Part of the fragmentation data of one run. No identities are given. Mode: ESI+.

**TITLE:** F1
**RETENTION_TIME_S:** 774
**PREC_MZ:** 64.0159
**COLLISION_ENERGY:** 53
1) [59.756:100]

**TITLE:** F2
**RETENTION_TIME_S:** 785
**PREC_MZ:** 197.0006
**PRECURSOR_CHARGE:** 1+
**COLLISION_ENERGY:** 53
1) [53.290:29]
2) [64.271:31]
3) [65.772:33]
4) [72.937:100]
5) [77.259:33]
6) [86.585:37]
7) [87.927:32]

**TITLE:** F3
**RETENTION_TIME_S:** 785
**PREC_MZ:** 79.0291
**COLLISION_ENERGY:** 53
1) [52.019:100]

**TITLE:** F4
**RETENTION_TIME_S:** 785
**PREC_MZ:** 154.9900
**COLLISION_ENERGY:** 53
1) [50.011:66]
2) [114.066:95]
3) [130.828:90]
4) [144.001:100]

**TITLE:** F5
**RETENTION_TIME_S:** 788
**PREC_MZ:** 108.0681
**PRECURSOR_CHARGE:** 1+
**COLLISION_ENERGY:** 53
1) [51.806:68]
2) [53.840:73]
3) [59.559:86]
4) [93.939:90]
5) [98.540:100]
6) [99.872:96]

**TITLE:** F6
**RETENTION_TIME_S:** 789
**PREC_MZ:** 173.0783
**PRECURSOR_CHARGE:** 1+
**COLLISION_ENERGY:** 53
1) [56.897:14]
2) [81.425:20]
3) [86.097:100]
4) [107.887:20]
5) [123.370:21]
6) [135.389:19]

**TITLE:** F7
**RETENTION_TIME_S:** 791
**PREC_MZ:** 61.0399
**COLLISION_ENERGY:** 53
1) [61.040:100]
2) [61.085:3]

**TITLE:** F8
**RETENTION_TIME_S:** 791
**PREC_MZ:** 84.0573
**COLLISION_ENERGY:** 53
1) [56.050:100]
2) [69.307:23]
3) [81.780:25]

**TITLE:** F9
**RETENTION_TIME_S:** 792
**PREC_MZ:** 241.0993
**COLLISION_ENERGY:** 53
1) [91.951:17]
2) [127.013:100]
3) [128.016:76]
4) [129.066:15]
5) [168.836:15]
6) [182.065:21]
7) [241.100:37]

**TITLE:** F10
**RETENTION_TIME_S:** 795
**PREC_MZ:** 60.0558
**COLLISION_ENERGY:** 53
1) [60.056:100]
2) [60.081:16]

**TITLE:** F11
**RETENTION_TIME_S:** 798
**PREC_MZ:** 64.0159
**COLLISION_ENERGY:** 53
1) [64.019:100]

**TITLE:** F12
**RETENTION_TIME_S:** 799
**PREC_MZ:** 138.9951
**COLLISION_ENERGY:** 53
1) [51.036:54]
2) [54.355:53]
3) [65.419:53]
4) [68.080:54]
5) [90.571:60]
6) [92.111:100]
7) [117.831:61]

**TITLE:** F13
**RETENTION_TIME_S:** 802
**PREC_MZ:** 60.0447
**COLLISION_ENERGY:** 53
1) [60.056:100]
2) [60.081:14]

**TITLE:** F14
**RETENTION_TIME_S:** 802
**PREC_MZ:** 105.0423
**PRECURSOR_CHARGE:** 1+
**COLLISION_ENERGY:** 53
1) [53.522:14]
2) [55.560:15]
3) [60.045:100]
4) [70.522:14]
5) [93.452:16]

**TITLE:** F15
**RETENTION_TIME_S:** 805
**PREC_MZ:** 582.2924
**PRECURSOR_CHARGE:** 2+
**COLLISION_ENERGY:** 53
1) [84.045:7]
2) [84.081:100]
3) [86.097:45]
4) [88.040:7]
5) [91.951:16]
6) [129.103:23]
7) [171.077:8]
8) [217.083:8]
9) [249.888:6]
10) [454.999:6]
11) [537.768:8]
12) [582.298:26]
13) [958.187:6]
14) [961.427:7]

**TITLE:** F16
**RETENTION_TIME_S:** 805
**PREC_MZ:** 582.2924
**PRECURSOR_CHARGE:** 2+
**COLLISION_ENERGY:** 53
1) [84.081:100]
2) [86.097:44]
3) [88.040:7]
4) [91.952:20]
5) [124.396:6]
6) [129.103:18]
7) [163.584:7]
8) [170.165:6]
9) [189.266:7]
10) [273.697:8]
11) [582.294:10]
12) [684.276:7]
13) [752.219:8]
14) [961.434:7]

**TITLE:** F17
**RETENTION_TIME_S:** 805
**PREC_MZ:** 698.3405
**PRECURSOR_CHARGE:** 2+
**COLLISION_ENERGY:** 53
1) [98.060:21]
2) [103.055:26]
3) [112.076:20]
4) [120.081:99]
5) [130.087:21]
6) [186.421:14]
7) [267.120:14]
8) [321.823:14]
9) [611.455:16]
10) [698.344:100]
11) [779.883:15]
12) [787.817:15]
13) [928.868:16]
14) [1217.364:18]

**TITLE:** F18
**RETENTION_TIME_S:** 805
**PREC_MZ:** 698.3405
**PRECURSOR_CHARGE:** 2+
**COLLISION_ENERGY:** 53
1) [103.054:32]
2) [112.076:29]
3) [120.081:100]
4) [175.121:26]
5) [179.699:21]
6) [183.882:27]
7) [221.876:28]
8) [221.899:26]
9) [698.339:69]
10) [1215.920:29]
11) [1216.224:27]

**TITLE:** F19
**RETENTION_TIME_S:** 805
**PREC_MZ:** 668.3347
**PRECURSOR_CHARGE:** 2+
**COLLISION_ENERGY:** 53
1) [105.199:33]
2) [115.271:32]
3) [129.103:38]
4) [140.141:34]
5) [165.585:30]
6) [180.397:32]
7) [231.086:28]
8) [283.729:49]
9) [555.127:36]
10) [668.332:100]
11) [879.034:41]

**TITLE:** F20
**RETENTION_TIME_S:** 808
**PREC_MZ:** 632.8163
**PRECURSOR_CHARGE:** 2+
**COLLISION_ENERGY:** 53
1) [88.040:57]
2) [107.477:23]
3) [112.076:33]
4) [129.103:54]
5) [130.087:53]
6) [143.596:24]
7) [195.110:30]
8) [199.410:23]
9) [588.305:26]
10) [593.811:26]
11) [601.376:27]
12) [632.816:100]
13) [710.061:27]
14) [782.329:27]

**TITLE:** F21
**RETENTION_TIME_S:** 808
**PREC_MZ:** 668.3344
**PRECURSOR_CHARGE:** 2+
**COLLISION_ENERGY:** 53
1) [101.097:46]
2) [115.185:44]
3) [129.103:80]
4) [181.285:47]
5) [460.297:48]
6) [531.669:49]
7) [599.604:56]
8) [624.312:86]
9) [668.336:100]

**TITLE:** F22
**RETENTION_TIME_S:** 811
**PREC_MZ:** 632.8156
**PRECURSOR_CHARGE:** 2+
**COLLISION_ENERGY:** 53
1) [88.040:30]
2) [97.040:11]
3) [112.076:43]
4) [129.103:57]
5) [130.087:69]
6) [153.102:16]
7) [173.129:11]
8) [175.109:12]
9) [226.119:16]
10) [579.792:13]
11) [588.291:14]
12) [588.793:13]
13) [632.820:100]
14) [1063.496:12]

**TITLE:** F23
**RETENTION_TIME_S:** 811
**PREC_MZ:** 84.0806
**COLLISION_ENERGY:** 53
1) [56.050:62]
2) [84.081:100]

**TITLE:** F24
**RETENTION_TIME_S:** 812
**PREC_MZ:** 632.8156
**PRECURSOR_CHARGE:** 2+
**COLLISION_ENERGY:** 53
1) [88.040:60]
2) [91.870:22]
3) [112.076:63]
4) [129.102:79]
5) [130.087:100]
6) [139.977:22]
7) [173.128:21]
8) [181.112:22]
9) [226.118:28]
10) [410.411:23]
11) [579.789:25]
12) [588.792:38]
13) [634.320:35]
14) [937.434:27]

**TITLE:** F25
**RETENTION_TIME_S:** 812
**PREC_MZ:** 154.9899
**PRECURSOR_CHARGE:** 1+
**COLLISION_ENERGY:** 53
1) [56.815:95]
2) [58.488:86]
3) [62.061:100]
4) [62.756:89]
5) [76.555:89]

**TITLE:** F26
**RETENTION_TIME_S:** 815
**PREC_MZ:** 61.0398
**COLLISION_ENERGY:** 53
1) [53.348:2]
2) [61.040:100]

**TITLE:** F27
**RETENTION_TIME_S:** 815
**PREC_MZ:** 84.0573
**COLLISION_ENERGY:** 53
1) [56.050:100]
2) [61.943:20]
3) [72.026:22]

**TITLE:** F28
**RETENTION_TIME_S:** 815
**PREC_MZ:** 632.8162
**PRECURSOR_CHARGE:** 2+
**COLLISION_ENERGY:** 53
1) [91.948:94]
2) [91.954:100]
3) [112.076:99]
4) [129.103:61]
5) [130.087:91]
6) [173.131:45]
7) [177.828:52]
8) [634.319:77]
9) [722.943:48]

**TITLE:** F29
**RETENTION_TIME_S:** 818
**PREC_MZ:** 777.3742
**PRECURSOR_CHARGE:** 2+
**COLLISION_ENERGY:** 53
1) [120.081:25]
2) [125.071:3]
3) [159.077:4]
4) [161.764:3]
5) [175.119:8]
6) [181.452:3]
7) [183.077:5]
8) [191.440:3]
9) [197.865:3]
10) [249.123:4]
11) [288.203:8]
12) [324.152:3]
13) [534.439:4]
14) [777.379:100]

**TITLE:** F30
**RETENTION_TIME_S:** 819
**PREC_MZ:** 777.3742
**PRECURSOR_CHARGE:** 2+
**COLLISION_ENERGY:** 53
1) [120.081:59]
2) [131.082:10]
3) [141.066:8]
4) [159.077:8]
5) [171.077:9]
6) [175.120:16]
7) [185.093:11]
8) [230.078:10]
9) [288.203:12]
10) [312.717:7]
11) [714.068:8]
12) [777.377:100]
13) [780.294:10]
14) [1073.308:11]

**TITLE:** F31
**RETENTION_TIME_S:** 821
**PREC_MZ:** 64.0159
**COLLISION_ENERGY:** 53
1) [50.243:67]
2) [51.266:64]
3) [51.760:66]
4) [51.767:69]
5) [52.431:77]
6) [55.937:69]
7) [58.807:68]
8) [59.043:74]
9) [59.514:71]
10) [59.567:70]
11) [59.871:68]
12) [60.089:76]
13) [62.326:72]
14) [64.018:100]

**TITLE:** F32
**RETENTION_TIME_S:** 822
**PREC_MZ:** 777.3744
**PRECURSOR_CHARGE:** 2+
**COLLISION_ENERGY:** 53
1) [113.071:17]
2) [120.081:100]
3) [130.295:17]
4) [130.896:15]
5) [132.052:16]
6) [132.364:16]
7) [190.759:18]
8) [209.084:19]
9) [277.427:21]
10) [307.259:23]
11) [310.909:24]
12) [353.325:24]
13) [666.904:30]
14) [778.882:61]

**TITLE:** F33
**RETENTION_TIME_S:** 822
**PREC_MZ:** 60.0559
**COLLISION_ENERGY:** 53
1) [60.056:100]
2) [60.081:17]

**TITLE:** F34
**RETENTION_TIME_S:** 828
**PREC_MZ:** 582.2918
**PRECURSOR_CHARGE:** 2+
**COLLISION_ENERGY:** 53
1) [84.081:100]
2) [86.097:58]
3) [96.916:18]
4) [112.528:17]
5) [136.809:16]
6) [174.688:17]
7) [582.289:29]
8) [956.179:18]

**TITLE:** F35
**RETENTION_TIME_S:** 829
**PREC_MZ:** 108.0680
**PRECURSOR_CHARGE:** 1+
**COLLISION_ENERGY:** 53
1) [64.560:73]
2) [106.354:100]

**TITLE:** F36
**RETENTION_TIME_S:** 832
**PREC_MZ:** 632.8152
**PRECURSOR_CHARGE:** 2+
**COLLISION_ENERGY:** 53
1) [88.040:24]
2) [91.949:37]
3) [100.546:26]
4) [112.076:26]
5) [129.103:60]
6) [134.024:29]
7) [186.220:31]
8) [198.010:29]
9) [310.063:30]
10) [310.607:30]
11) [632.814:100]
12) [1124.826:38]

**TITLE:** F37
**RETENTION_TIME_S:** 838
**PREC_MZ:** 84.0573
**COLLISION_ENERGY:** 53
1) [56.050:100]
2) [61.970:33]

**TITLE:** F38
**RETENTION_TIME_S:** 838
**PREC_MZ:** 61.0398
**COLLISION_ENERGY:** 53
1) [54.942:2]
2) [58.413:2]
3) [61.040:100]

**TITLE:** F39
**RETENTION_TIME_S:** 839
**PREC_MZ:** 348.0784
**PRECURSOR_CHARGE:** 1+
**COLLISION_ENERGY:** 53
1) [71.073:47]
2) [91.950:93]
3) [104.108:62]
4) [190.094:57]
5) [221.020:67]
6) [272.255:46]
7) [280.092:100]

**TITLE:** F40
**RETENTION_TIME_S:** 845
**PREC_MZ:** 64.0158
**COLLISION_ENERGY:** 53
1) [52.640:70]
2) [56.219:100]

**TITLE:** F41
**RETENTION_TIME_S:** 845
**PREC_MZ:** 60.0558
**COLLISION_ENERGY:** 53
1) [60.045:15]
2) [60.056:100]
3) [60.081:21]

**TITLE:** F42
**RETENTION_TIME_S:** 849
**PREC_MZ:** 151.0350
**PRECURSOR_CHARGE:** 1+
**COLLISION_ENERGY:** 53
1) [65.989:86]
2) [70.652:97]
3) [76.645:86]
4) [88.425:92]
5) [98.260:95]
6) [106.028:100]

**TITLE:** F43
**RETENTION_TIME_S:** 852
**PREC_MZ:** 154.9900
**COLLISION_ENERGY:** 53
1) [51.064:84]
2) [72.937:100]
3) [114.092:95]

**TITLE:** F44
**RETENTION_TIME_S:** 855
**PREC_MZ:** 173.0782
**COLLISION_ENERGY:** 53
1) [69.914:18]
2) [84.081:45]
3) [86.097:100]
4) [142.830:19]
5) [173.079:28]

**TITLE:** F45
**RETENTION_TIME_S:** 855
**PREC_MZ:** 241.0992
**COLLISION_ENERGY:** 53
1) [112.982:16]
2) [127.013:100]
3) [128.016:85]
4) [223.089:21]
5) [241.101:50]

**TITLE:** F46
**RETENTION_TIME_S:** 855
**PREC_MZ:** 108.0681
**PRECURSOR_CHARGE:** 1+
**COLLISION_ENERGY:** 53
1) [55.362:88]
2) [57.480:95]
3) [59.008:90]
4) [65.709:95]
5) [80.428:100]

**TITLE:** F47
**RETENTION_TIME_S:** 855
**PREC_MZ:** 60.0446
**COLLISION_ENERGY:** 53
1) [60.045:14]
2) [60.056:100]
3) [60.081:17]

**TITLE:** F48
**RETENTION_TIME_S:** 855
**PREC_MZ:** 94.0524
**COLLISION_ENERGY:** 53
1) [50.317:40]
2) [54.034:100]
3) [62.762:44]
4) [65.528:34]
5) [72.375:42]
6) [92.431:46]

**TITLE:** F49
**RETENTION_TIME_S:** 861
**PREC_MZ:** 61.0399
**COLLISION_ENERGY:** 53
1) [50.353:2]
2) [54.141:2]
3) [58.675:2]
4) [61.040:100]

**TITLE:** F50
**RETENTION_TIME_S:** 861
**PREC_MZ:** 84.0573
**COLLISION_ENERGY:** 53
1) [56.050:100]
2) [74.097:36]

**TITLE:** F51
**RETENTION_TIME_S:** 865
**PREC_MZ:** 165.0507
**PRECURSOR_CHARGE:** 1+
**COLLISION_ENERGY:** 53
1) [55.915:81]
2) [79.317:84]
3) [83.716:89]
4) [107.601:99]
5) [124.070:88]
6) [127.463:100]
7) [150.609:90]

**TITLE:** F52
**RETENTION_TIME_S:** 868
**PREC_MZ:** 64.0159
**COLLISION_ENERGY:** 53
1) [52.796:65]
2) [59.298:63]
3) [64.018:100]

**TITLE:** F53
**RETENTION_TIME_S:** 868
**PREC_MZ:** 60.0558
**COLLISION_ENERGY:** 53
1) [60.056:100]
2) [60.081:18]

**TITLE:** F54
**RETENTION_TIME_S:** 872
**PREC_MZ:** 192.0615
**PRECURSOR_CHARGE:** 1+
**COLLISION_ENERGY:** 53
1) [68.982:23]
2) [82.014:7]
3) [86.993:62]
4) [100.025:54]
5) [105.004:92]
6) [110.009:8]
7) [118.035:26]
8) [123.014:16]
9) [123.041:4]
10) [128.020:100]
11) [146.030:28]
12) [151.036:19]

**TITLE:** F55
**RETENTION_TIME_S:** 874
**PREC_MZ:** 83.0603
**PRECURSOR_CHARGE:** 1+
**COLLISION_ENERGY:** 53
1) [50.469:25]
2) [83.061:100]

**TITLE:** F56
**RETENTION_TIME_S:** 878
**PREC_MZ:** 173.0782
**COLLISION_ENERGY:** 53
1) [86.097:100]
2) [100.117:32]
3) [138.971:29]
4) [158.819:29]
5) [173.079:43]

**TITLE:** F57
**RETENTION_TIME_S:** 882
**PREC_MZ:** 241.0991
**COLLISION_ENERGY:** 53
1) [99.984:19]
2) [117.936:18]
3) [127.013:89]
4) [128.016:100]
5) [209.990:21]
6) [241.099:38]

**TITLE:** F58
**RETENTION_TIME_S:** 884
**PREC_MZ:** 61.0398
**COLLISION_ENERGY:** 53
1) [61.040:100]
2) [61.085:5]

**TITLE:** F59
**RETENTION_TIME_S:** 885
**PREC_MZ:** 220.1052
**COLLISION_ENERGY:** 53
1) [55.935:43]
2) [95.061:73]
3) [117.042:37]
4) [128.062:41]
5) [131.090:32]
6) [133.038:57]
7) [138.103:37]
8) [146.069:100]
9) [163.031:37]
10) [220.107:83]

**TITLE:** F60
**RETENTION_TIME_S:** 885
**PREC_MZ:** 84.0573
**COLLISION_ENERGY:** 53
1) [53.894:22]
2) [56.050:100]
3) [74.096:26]

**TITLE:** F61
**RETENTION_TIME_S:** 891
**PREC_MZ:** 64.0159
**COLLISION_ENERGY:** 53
1) [50.456:88]
2) [64.019:100]

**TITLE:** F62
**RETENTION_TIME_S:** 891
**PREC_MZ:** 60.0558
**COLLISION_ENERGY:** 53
1) [60.045:14]
2) [60.056:100]
3) [60.081:19]

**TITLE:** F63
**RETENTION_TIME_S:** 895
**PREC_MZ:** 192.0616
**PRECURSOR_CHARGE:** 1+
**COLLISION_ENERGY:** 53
1) [68.982:22]
2) [82.014:11]
3) [86.993:60]
4) [100.025:60]
5) [105.004:90]
6) [110.009:10]
7) [118.035:30]
8) [123.014:19]
9) [123.041:7]
10) [128.020:100]
11) [146.030:31]
12) [151.036:21]
13) [169.046:3]

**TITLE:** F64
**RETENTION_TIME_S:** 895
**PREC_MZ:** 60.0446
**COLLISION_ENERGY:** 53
1) [60.045:16]
2) [60.056:100]
3) [60.081:21]

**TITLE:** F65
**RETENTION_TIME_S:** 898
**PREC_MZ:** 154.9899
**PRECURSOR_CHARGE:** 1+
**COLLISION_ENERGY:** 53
1) [53.814:78]
2) [61.526:79]
3) [71.130:100]
4) [124.689:99]
5) [134.343:94]

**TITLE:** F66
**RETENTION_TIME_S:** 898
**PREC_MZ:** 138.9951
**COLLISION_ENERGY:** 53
1) [81.045:90]
2) [92.110:100]
3) [109.845:99]
4) [120.077:100]

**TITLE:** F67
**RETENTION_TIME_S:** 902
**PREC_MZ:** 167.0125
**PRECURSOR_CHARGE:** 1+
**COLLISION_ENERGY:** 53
1) [87.483:75]
2) [95.870:69]
3) [113.503:76]
4) [126.020:100]
5) [133.314:77]

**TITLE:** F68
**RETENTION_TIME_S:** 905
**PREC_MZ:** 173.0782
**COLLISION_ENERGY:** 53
1) [78.997:22]
2) [86.097:100]
3) [100.065:21]
4) [132.101:25]
5) [173.079:28]

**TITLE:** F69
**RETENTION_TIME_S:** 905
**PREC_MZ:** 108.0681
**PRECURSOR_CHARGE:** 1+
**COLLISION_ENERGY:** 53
1) [50.156:64]
2) [52.046:57]
3) [71.542:67]
4) [79.199:69]
5) [80.499:69]
6) [91.949:100]
7) [102.663:71]

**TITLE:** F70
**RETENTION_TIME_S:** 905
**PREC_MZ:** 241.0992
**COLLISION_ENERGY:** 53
1) [90.043:21]
2) [97.888:24]
3) [127.013:72]
4) [128.016:100]
5) [155.931:19]
6) [165.953:21]
7) [200.999:22]
8) [216.023:21]
9) [241.101:40]

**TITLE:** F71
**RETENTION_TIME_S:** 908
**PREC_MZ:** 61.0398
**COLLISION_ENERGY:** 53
1) [50.589:2]
2) [55.717:2]
3) [61.040:100]

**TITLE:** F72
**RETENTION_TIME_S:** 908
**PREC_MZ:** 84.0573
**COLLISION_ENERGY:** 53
1) [56.050:100]
2) [74.884:30]

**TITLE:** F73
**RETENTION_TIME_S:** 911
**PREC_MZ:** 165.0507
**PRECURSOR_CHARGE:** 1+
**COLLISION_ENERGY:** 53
1) [58.964:27]
2) [69.073:32]
3) [101.025:54]
4) [119.019:100]
5) [124.041:37]
6) [137.030:57]
7) [142.036:36]

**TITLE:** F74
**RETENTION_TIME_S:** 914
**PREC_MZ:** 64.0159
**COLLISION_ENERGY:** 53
1) [51.847:68]
2) [64.019:100]

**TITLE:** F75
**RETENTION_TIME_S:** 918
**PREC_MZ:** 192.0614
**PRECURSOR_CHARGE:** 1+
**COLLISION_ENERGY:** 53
1) [68.982:22]
2) [82.014:12]
3) [86.993:53]
4) [100.025:57]
5) [105.004:91]
6) [110.009:9]
7) [118.035:30]
8) [123.014:15]
9) [123.041:6]
10) [128.020:100]
11) [146.030:28]
12) [151.036:23]
13) [169.047:3]

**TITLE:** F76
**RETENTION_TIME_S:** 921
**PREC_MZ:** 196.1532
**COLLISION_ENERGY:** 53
1) [60.057:17]
2) [72.071:11]
3) [72.937:45]
4) [90.095:100]
5) [90.948:16]
6) [91.951:5]
7) [113.964:15]
8) [131.975:7]
9) [137.104:16]
10) [148.149:4]
11) [149.132:19]
12) [196.154:22]

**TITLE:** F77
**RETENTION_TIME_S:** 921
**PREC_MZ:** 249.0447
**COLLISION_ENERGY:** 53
1) [71.934:11]
2) [77.010:100]
3) [77.028:51]
4) [103.888:12]
5) [124.019:45]
6) [155.991:25]
7) [249.046:25]

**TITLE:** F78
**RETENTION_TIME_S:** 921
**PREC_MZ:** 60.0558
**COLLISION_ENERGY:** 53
1) [60.045:15]
2) [60.056:100]
3) [60.081:21]

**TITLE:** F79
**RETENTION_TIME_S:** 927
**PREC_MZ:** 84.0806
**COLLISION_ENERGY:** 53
1) [56.050:45]
2) [84.081:100]

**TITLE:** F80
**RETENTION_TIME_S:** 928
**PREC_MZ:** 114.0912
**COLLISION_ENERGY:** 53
1) [68.050:15]
2) [114.092:100]

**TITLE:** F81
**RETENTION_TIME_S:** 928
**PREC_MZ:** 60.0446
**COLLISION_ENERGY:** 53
1) [60.045:13]
2) [60.056:100]
3) [60.081:19]

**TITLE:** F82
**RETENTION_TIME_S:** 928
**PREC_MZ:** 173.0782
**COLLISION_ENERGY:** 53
1) [76.661:35]
2) [86.097:100]
3) [98.283:38]
4) [104.813:36]
5) [114.074:33]
6) [157.788:36]
7) [173.078:35]

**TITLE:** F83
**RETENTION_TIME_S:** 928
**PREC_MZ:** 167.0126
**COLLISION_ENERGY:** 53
1) [51.998:77]
2) [59.936:79]
3) [63.984:92]
4) [91.949:91]
5) [125.016:100]

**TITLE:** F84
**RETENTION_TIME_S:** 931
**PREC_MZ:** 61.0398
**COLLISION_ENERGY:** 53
1) [60.126:2]
2) [61.040:100]
3) [61.084:4]

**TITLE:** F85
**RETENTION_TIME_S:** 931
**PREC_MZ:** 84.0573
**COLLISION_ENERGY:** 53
1) [51.973:29]
2) [56.050:100]
3) [63.066:30]

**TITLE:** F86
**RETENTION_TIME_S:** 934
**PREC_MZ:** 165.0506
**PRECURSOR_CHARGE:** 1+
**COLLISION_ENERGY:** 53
1) [53.815:35]
2) [55.150:46]
3) [67.069:33]
4) [86.443:38]
5) [88.677:42]
6) [94.034:44]
7) [104.298:38]
8) [104.608:46]
9) [119.019:100]
10) [163.318:49]

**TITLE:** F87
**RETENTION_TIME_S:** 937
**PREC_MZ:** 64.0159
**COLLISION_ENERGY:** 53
1) [64.018:100]

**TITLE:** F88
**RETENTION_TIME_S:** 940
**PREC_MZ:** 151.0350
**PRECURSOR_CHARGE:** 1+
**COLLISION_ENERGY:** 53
1) [86.884:51]
2) [100.025:77]
3) [102.934:66]
4) [105.004:100]
5) [128.020:71]

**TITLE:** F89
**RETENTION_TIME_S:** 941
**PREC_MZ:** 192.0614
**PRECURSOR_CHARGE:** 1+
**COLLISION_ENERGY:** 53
1) [68.983:23]
2) [82.014:9]
3) [86.993:52]
4) [100.025:54]
5) [105.004:90]
6) [118.035:25]
7) [123.014:17]
8) [123.040:4]
9) [128.020:100]
10) [143.914:3]
11) [146.030:26]
12) [151.036:23]
13) [169.047:4]

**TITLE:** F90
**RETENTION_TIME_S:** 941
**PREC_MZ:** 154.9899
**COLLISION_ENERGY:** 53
1) [57.084:65]
2) [72.937:92]
3) [79.879:79]
4) [92.094:84]
5) [114.066:100]
6) [141.041:90]

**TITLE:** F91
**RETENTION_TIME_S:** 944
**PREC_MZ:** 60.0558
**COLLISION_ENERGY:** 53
1) [60.045:16]
2) [60.056:100]
3) [60.081:21]

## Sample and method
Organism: Rattus norvegicus
Mass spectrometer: Thermo Q Exactive Orbitrap
Dose: 15 mg/kg/day
Health: control (group housed)
Time: 3 weeks treatment
Material: serum
Treatment: fluoxetine
Sample: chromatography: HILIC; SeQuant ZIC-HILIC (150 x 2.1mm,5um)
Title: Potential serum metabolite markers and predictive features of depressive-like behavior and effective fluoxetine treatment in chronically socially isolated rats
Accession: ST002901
